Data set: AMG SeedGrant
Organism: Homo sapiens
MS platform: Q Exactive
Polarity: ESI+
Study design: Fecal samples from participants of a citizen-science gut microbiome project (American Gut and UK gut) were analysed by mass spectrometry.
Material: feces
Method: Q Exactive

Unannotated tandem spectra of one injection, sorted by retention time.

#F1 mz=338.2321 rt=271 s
(81.0705, 11)
(239.1789, 50)
(257.1895, 42)
(285.1844, 82)
(303.1950, 100)
(321.2058, 29)
(338.2343, 15)

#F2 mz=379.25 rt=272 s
(89.0603, 14)
(109.1015, 4)
(133.0857, 16)
(177.1123, 8)
(269.1909, 6)
(279.2108, 17)
(297.2199, 37)
(315.2311, 44)
(325.2166, 31)
(333.2419, 24)
(343.2264, 15)
(361.1996, 4)
(361.2374, 93)
(379.2477, 100)

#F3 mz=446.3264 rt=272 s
(271.2051, 13)
(381.2784, 4)
(428.3154, 100)
(446.3259, 77)

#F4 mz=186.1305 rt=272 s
(75.0267, 9)
(79.0216, 23)
(84.0816, 6)
(93.0371, 28)
(95.0163, 15)
(107.0529, 8)
(145.1040, 24)
(163.1147, 100)
(181.1256, 11)

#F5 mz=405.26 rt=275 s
(145.1011, 20)
(243.1377, 9)
(323.2367, 93)
(333.2218, 9)
(341.2480, 28)
(351.2314, 47)
(369.2423, 75)
(387.2528, 100)
(405.2647, 11)

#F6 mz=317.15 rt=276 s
(152.0704, 4)
(203.1426, 8)
(229.1333, 58)
(255.1488, 13)
(257.1280, 31)
(271.1438, 44)
(289.1544, 100)
(299.1386, 81)
(317.1493, 69)

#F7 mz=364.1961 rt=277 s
(107.0857, 35)
(121.1013, 9)
(149.0959, 45)
(167.1066, 39)
(227.1274, 100)
(287.1481, 7)
(329.1943, 6)

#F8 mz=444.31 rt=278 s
(156.1019, 24)
(161.1324, 6)
(271.2054, 49)
(301.1550, 11)
(426.2998, 100)
(427.3159, 5)
(444.3102, 33)

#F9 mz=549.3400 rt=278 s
(299.1750, 14)
(300.1829, 40)
(424.2596, 10)
(425.2669, 14)
(549.3427, 100)

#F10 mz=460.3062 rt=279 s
(89.0603, 5)
(103.0393, 7)
(271.2052, 13)
(424.2843, 5)
(442.2946, 100)
(460.3064, 63)

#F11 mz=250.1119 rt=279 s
(182.0494, 83)
(194.0493, 14)
(250.1117, 100)

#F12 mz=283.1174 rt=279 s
(81.0707, 6)
(85.0656, 10)
(89.0601, 20)
(95.0861, 5)
(109.1020, 5)
(121.1021, 5)
(133.0863, 14)
(165.0554, 12)
(169.0497, 4)
(179.0699, 5)
(191.1066, 27)
(201.0919, 6)
(205.0855, 18)
(219.1015, 56)
(223.0961, 40)
(229.0856, 11)
(237.1113, 47)
(237.1861, 4)
(247.0964, 58)
(247.1697, 4)
(265.1068, 100)
(265.1817, 5)
(283.1179, 30)

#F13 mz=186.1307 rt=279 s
(75.0264, 8)
(79.0215, 24)
(93.0371, 25)
(95.0162, 13)
(107.0526, 7)
(121.0682, 5)
(145.1042, 15)
(163.1148, 100)
(181.1251, 7)

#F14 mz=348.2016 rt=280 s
(81.0704, 5)
(91.0546, 11)
(93.0703, 55)
(107.0856, 5)
(133.1011, 63)
(151.1115, 81)
(211.1326, 100)
(211.1689, 5)
(271.1537, 61)
(288.2529, 9)

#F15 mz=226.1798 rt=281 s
(81.0703, 10)
(83.0859, 6)
(93.0701, 2)
(95.0858, 8)
(97.1016, 4)
(100.0760, 3)
(107.0858, 6)
(111.0806, 2)
(121.1017, 6)
(124.1121, 2)
(126.0546, 4)
(163.1480, 20)
(173.1320, 5)
(180.1745, 40)
(181.1579, 8)
(190.1588, 2)
(198.1850, 8)
(208.1691, 2)
(226.1797, 100)

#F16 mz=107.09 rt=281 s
(79.0548, 21)
(91.0547, 100)
(105.0703, 52)

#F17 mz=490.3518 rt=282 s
(273.2210, 9)
(383.2939, 10)
(412.3196, 11)
(430.3310, 57)
(472.3423, 9)
(490.3523, 100)

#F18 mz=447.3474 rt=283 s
(89.0599, 14)
(149.0592, 8)
(193.0495, 36)
(237.0763, 39)
(385.0887, 5)
(411.2849, 5)
(429.1142, 18)
(429.3181, 100)

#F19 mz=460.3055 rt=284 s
(89.0604, 4)
(103.0392, 9)
(133.0860, 3)
(144.1022, 5)
(161.1329, 2)
(170.0804, 4)
(172.0965, 9)
(192.1022, 6)
(271.2053, 23)
(424.2845, 56)
(442.2949, 54)
(460.3067, 100)

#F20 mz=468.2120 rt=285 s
(83.0858, 1)
(89.0602, 5)
(121.1010, 1)
(133.0856, 6)
(135.0017, 1)
(160.0755, 19)
(177.1120, 1)
(215.1268, 1)
(221.1384, 1)
(271.1353, 5)
(287.1392, 7)
(299.1381, 4)
(343.1277, 4)
(390.1812, 1)
(395.1810, 1)
(408.1911, 14)
(450.2020, 3)
(468.2112, 100)

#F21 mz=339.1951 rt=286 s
(95.0860, 8)
(109.1014, 17)
(119.0857, 6)
(121.0649, 87)
(123.1169, 7)
(131.0856, 18)
(133.0648, 7)
(133.1011, 10)
(135.0804, 43)
(137.0960, 9)
(147.0803, 52)
(151.1115, 7)
(157.1010, 6)
(159.0804, 12)
(159.1167, 10)
(161.0959, 13)
(165.0910, 7)
(171.0802, 12)
(173.0960, 23)
(177.1272, 23)
(185.0958, 5)
(185.1324, 7)
(189.1274, 7)
(199.1117, 6)
(203.1429, 22)
(205.1219, 6)
(225.1271, 17)
(237.1274, 5)
(241.1222, 10)
(253.1584, 16)
(265.1583, 67)
(267.1740, 9)
(293.1895, 54)
(311.1999, 30)
(321.1842, 11)
(339.1954, 100)

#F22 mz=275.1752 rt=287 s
(122.0965, 44)
(150.0913, 100)
(275.1749, 14)

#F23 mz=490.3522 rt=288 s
(89.0603, 2)
(273.2207, 8)
(383.2941, 10)
(412.3205, 11)
(430.3310, 59)
(472.3443, 8)
(490.3527, 100)

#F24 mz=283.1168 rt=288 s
(89.0601, 10)
(133.0859, 6)
(145.1011, 5)
(163.1113, 9)
(165.0545, 7)
(169.0499, 6)
(191.1063, 21)
(201.0908, 5)
(205.0857, 20)
(219.1013, 55)
(223.0962, 40)
(223.1317, 8)
(223.1685, 6)
(229.0856, 9)
(237.1116, 42)
(247.0963, 60)
(265.1068, 100)
(265.1796, 7)
(283.1171, 27)

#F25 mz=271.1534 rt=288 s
(93.0705, 10)
(95.0858, 6)
(107.0857, 9)
(109.1014, 7)
(123.0807, 5)
(125.0961, 9)
(133.1010, 11)
(151.1120, 11)
(153.0909, 46)
(167.1067, 11)
(169.0858, 80)
(179.0699, 12)
(195.1377, 15)
(197.0806, 100)
(197.1524, 10)
(225.1474, 63)
(271.1534, 74)

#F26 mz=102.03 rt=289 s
(79.0184, 100)
(88.0236, 73)
(97.0288, 5)

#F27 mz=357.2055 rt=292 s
(109.1035, 5)
(121.0671, 22)
(131.0877, 5)
(135.0826, 16)
(147.0825, 19)
(157.1011, 4)
(159.1190, 4)
(161.0982, 6)
(173.0960, 9)
(177.1270, 9)
(203.1428, 8)
(241.1222, 5)
(253.1593, 5)
(265.1581, 33)
(293.1895, 29)
(311.1999, 32)
(321.1843, 10)
(339.1950, 100)
(357.2052, 64)

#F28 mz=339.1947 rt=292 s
(81.0705, 15)
(95.0861, 14)
(107.0859, 7)
(109.1013, 27)
(119.0861, 6)
(121.0650, 94)
(121.1017, 6)
(127.1118, 16)
(131.0854, 24)
(133.1015, 15)
(135.0805, 49)
(135.1173, 7)
(137.0960, 15)
(147.0804, 60)
(147.1167, 5)
(157.1008, 7)
(159.0806, 13)
(159.1163, 15)
(161.0961, 19)
(165.0912, 6)
(171.0802, 6)
(171.1169, 6)
(173.0962, 33)
(177.1273, 22)
(179.1060, 6)
(203.1424, 16)
(219.1369, 6)
(225.1268, 24)
(241.1224, 17)
(253.1595, 13)
(265.1584, 81)
(293.1897, 68)
(311.1995, 30)
(321.1512, 8)
(321.1844, 19)
(339.1925, 100)

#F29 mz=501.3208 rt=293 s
(89.0603, 16)
(95.0861, 13)
(105.0706, 5)
(119.0854, 6)
(133.0856, 18)
(133.1013, 6)
(135.1169, 14)
(149.1328, 7)
(159.1164, 6)
(161.0952, 5)
(161.1324, 14)
(163.1476, 8)
(173.1326, 21)
(175.1480, 13)
(185.1327, 7)
(187.1481, 33)
(189.1278, 6)
(189.1634, 21)
(191.1427, 20)
(191.1792, 18)
(201.1633, 40)
(203.1436, 5)
(203.1792, 20)
(207.1374, 5)
(221.1535, 7)
(235.1323, 18)
(235.1684, 6)
(391.2980, 28)
(393.3175, 5)
(409.3094, 23)
(419.2950, 17)
(437.3046, 57)
(455.3151, 100)
(465.2971, 15)
(483.3100, 20)
(501.3211, 22)

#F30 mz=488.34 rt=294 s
(271.2051, 13)
(381.2783, 12)
(410.3050, 15)
(428.3152, 65)
(470.3265, 9)
(488.3365, 100)

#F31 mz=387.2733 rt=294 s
(129.0552, 6)
(147.1161, 12)
(189.1125, 6)
(259.2065, 6)
(277.2158, 49)
(295.2264, 100)
(369.2647, 6)
(370.2471, 6)

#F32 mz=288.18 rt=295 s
(81.0705, 4)
(93.0703, 22)
(95.0494, 5)
(107.0859, 10)
(109.1016, 8)
(133.1014, 7)
(151.1116, 100)
(211.1327, 40)
(271.1542, 9)

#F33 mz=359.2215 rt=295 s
(97.0651, 8)
(109.0650, 10)
(109.1015, 3)
(171.1165, 2)
(233.1533, 2)
(267.1738, 4)
(277.1942, 2)
(285.1844, 3)
(295.2052, 15)
(313.2156, 41)
(341.2104, 10)
(359.2213, 100)

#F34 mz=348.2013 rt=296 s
(93.0703, 27)
(95.0497, 4)
(107.0859, 8)
(109.1013, 11)
(133.1011, 18)
(151.1116, 89)
(211.1326, 100)
(271.1539, 16)

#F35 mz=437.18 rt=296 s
(175.1112, 5)
(235.1325, 23)
(317.1360, 12)
(377.1564, 58)
(437.1776, 100)

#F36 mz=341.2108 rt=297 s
(109.0653, 5)
(119.0857, 8)
(133.1009, 7)
(145.1010, 5)
(147.0803, 4)
(171.1167, 14)
(173.1326, 4)
(253.1945, 6)
(255.1739, 6)
(257.1887, 4)
(267.1737, 20)
(271.2054, 8)
(277.1944, 8)
(295.2052, 55)
(313.2157, 100)
(323.2016, 4)
(341.2125, 16)

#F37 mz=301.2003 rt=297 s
(81.0704, 8)
(88.0763, 5)
(95.0856, 27)
(109.1015, 15)
(116.0709, 14)
(121.1015, 18)
(123.1171, 15)
(135.1167, 14)
(173.1321, 5)
(184.1694, 18)
(186.1855, 17)
(201.1634, 35)
(219.1742, 36)
(237.1848, 100)
(247.1682, 6)
(265.1796, 19)
(283.1898, 14)

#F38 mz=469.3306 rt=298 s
(95.0859, 19)
(107.0856, 20)
(109.1014, 18)
(119.0854, 23)
(121.1012, 17)
(123.1168, 11)
(133.1012, 16)
(135.1169, 11)
(145.1011, 18)
(149.1326, 12)
(151.1115, 12)
(159.1167, 18)
(161.1323, 15)
(171.1164, 11)
(173.1326, 17)
(175.1482, 16)
(185.1324, 17)
(187.1480, 50)
(189.1636, 24)
(191.1430, 13)
(199.1481, 26)
(201.1635, 53)
(203.1439, 10)
(205.1591, 21)
(213.1633, 26)
(215.1795, 14)
(219.1744, 30)
(233.1536, 17)
(245.1535, 13)
(249.1478, 20)
(405.3147, 81)
(407.3304, 39)
(423.3247, 32)
(433.3089, 24)
(451.3228, 59)
(469.3374, 100)

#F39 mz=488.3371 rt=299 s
(271.2052, 11)
(381.2784, 11)
(410.3047, 12)
(428.3154, 62)
(470.3268, 8)
(488.3365, 100)

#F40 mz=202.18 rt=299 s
(156.1745, 8)
(174.1851, 100)
(184.1695, 36)
(202.1800, 98)
